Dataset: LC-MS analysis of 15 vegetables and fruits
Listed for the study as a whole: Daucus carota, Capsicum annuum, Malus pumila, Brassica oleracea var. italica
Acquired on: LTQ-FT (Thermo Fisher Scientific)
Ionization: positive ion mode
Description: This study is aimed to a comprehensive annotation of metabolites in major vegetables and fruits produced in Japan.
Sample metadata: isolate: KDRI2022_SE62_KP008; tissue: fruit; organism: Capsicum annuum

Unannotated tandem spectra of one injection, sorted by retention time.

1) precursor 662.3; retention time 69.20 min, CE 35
217.3  100, 218.2  29, 230.9  35, 249.0  27, 429.5  19
483.2  17, 501.3  25, 607.3  33, 627.5  19, 645.3  59

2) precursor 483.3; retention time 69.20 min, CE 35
235.1  16, 248.2  24, 295.3  21, 323.8  16, 349.3  18
396.9  14, 422.6  19, 441.9  15, 464.2  54, 465.2  100

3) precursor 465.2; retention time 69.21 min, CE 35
217.2  7, 245.1  9, 289.1  6, 307.3  10, 325.3  14
343.2  16, 361.2  12, 379.2  4, 429.2  16, 447.2  100

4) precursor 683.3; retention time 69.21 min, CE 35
597.3  15, 639.2  100, 664.9  5, 665.8  4

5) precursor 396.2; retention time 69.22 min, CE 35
262.2  2, 280.3  9, 298.2  100, 378.2  17, 379.3  5

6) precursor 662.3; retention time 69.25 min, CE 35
217.1  92, 218.2  61, 231.0  48, 430.3  45, 448.2  72
483.1  52, 607.5  45, 644.3  44, 645.3  100, 654.3  54

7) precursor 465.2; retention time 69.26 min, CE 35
217.1  18, 247.3  8, 271.2  10, 289.0  13, 325.2  16
343.2  13, 361.3  16, 403.3  10, 429.3  23, 447.3  100

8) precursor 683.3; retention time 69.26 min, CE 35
477.5  4, 597.3  13, 637.1  3, 639.3  100, 664.2  3
665.3  8

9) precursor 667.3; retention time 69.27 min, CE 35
287.0  4, 581.4  6, 623.4  100

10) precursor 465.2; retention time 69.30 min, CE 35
215.1  10, 217.2  9, 247.3  9, 289.2  11, 307.2  9
325.2  18, 343.3  34, 361.3  18, 429.2  31, 447.3  100

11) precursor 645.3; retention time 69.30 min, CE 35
217.2  31, 344.9  44, 405.0  58, 407.2  35, 423.2  56
429.3  35, 483.4  33, 609.1  31, 609.9  30, 627.1  100

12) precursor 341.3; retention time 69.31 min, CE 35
307.2  3, 325.2  100
